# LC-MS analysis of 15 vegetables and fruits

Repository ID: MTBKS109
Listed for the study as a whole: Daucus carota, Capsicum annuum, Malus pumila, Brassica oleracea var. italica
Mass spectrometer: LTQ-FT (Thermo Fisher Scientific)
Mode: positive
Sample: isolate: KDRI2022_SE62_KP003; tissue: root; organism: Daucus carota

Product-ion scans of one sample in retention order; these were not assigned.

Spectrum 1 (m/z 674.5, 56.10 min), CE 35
214.9 (38), 314.9 (48), 491.0 (41), 581.8 (34), 597.8 (37), 607.8 (69), 624.2 (43), 631.3 (55), 639.8 (53), 656.4 (100)

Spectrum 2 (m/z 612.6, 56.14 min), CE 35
323.3 (94), 347.3 (49), 355.2 (51), 450.5 (49), 465.1 (69), 522.0 (65), 577.2 (50), 580.1 (49), 583.5 (56), 594.2 (100)

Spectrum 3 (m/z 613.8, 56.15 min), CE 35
307.1 (47), 355.2 (34), 435.3 (49), 436.2 (44), 467.4 (100), 564.5 (41), 569.5 (38), 582.4 (32), 595.1 (62), 596.2 (90)

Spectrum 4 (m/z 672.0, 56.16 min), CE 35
305.3 (26), 382.4 (29), 440.0 (26), 476.8 (29), 521.3 (43), 529.2 (32), 593.7 (74), 611.4 (32), 634.6 (49), 653.7 (100)

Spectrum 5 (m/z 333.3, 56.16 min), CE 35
116.8 (25), 138.9 (20), 141.0 (23), 179.1 (18), 193.0 (63), 198.7 (15), 227.2 (21), 256.8 (42), 287.2 (36), 315.1 (100)

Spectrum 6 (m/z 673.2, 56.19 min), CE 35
413.2 (30), 500.9 (41), 507.6 (29), 511.4 (34), 585.2 (56), 611.6 (64), 624.1 (33), 636.8 (35), 655.4 (100), 660.9 (55)

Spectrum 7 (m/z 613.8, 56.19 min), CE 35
269.0 (44), 453.2 (50), 467.3 (66), 485.2 (100), 564.2 (36), 569.5 (40), 582.6 (38), 593.4 (45), 595.4 (60), 596.3 (48)

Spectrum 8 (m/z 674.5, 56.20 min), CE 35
413.1 (30), 439.3 (36), 509.5 (42), 540.7 (62), 542.5 (48), 555.1 (42), 611.0 (33), 627.6 (32), 656.6 (56), 662.0 (100)

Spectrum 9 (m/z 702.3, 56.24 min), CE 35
199.2 (4), 259.1 (6), 291.1 (47), 299.0 (8), 323.1 (48), 429.2 (51), 461.1 (100), 598.9 (9)

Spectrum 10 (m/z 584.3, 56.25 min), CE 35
259.2 (11), 274.0 (5), 419.3 (12), 437.3 (100), 455.1 (11), 491.2 (10), 509.4 (6), 548.1 (21), 565.5 (12), 566.3 (82)

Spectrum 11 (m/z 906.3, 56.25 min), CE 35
339.2 (23), 393.4 (23), 461.2 (21), 468.2 (100), 476.9 (19), 606.1 (41), 767.8 (54), 827.9 (9), 887.9 (11), 899.7 (16)

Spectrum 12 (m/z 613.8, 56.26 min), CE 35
303.2 (29), 417.1 (45), 449.0 (76), 525.3 (37), 564.6 (55), 566.8 (82), 577.5 (32), 585.2 (33), 595.2 (100), 596.1 (64)

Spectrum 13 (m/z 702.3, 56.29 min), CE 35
291.0 (44), 298.9 (5), 323.1 (38), 337.2 (4), 429.3 (50), 461.1 (100), 598.9 (6)

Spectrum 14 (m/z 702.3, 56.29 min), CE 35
199.1 (7), 291.1 (40), 292.2 (10), 299.0 (12), 323.1 (46), 324.2 (18), 429.1 (38), 430.2 (19), 461.0 (100), 462.1 (43)

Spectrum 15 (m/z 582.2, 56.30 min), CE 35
291.2 (13), 379.4 (13), 417.3 (28), 435.2 (51), 436.2 (21), 453.2 (47), 489.3 (19), 507.3 (22), 546.3 (28), 564.2 (100)

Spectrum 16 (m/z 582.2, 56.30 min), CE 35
259.1 (14), 309.1 (9), 325.2 (8), 419.3 (9), 437.2 (100), 455.1 (22), 491.2 (14), 548.3 (17), 565.5 (19), 566.2 (92)

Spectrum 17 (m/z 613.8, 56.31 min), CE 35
253.2 (29), 467.1 (39), 485.1 (42), 538.4 (34), 555.2 (30), 564.3 (87), 568.1 (33), 582.3 (45), 595.3 (100), 604.0 (44)

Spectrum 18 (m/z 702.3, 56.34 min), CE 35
291.2 (49), 298.9 (9), 323.1 (41), 429.3 (50), 461.0 (100), 599.0 (8), 684.2 (4)

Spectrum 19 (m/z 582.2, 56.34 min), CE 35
307.1 (11), 416.8 (12), 417.4 (20), 435.2 (40), 436.2 (15), 453.2 (33), 507.2 (28), 546.2 (24), 563.6 (16), 564.2 (100)

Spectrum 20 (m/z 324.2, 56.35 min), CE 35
268.1 (100)

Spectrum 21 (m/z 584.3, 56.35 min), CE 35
419.4 (18), 436.4 (12), 437.3 (73), 444.3 (26), 454.5 (11), 455.3 (13), 491.4 (13), 548.2 (10), 565.5 (27), 566.2 (100)

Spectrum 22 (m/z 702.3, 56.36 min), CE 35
264.3 (7), 291.1 (41), 292.0 (8), 299.0 (9), 323.2 (38), 324.1 (14), 429.2 (32), 430.2 (17), 461.0 (100), 462.1 (45)

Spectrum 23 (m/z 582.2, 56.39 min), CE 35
307.0 (21), 332.2 (14), 417.2 (31), 434.4 (16), 435.2 (72), 436.2 (16), 453.3 (65), 507.2 (36), 546.3 (27), 564.2 (100)

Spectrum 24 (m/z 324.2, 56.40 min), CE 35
268.1 (100)

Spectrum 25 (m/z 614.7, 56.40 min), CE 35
311.2 (17), 315.3 (37), 394.3 (23), 435.3 (25), 485.2 (25), 551.2 (20), 564.2 (42), 572.9 (17), 582.3 (51), 596.1 (100)

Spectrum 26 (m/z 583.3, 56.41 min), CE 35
417.2 (36), 418.2 (29), 435.2 (41), 436.2 (37), 453.2 (36), 454.3 (30), 507.1 (18), 546.3 (20), 564.2 (100), 565.2 (71)

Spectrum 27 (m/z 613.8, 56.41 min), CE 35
449.3 (41), 453.5 (58), 467.2 (64), 484.5 (38), 564.2 (94), 569.2 (67), 582.4 (66), 583.3 (38), 595.4 (44), 596.1 (100)

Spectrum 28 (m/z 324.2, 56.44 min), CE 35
268.1 (100)

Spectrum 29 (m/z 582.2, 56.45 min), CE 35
417.2 (58), 435.2 (72), 436.2 (50), 453.2 (69), 454.3 (23), 507.3 (23), 508.3 (28), 546.2 (40), 564.3 (100), 565.3 (53)

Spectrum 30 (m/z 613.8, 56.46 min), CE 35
273.8 (28), 435.2 (47), 449.4 (40), 527.2 (29), 539.4 (71), 564.3 (100), 569.4 (37), 582.1 (31), 595.3 (95), 597.4 (32)
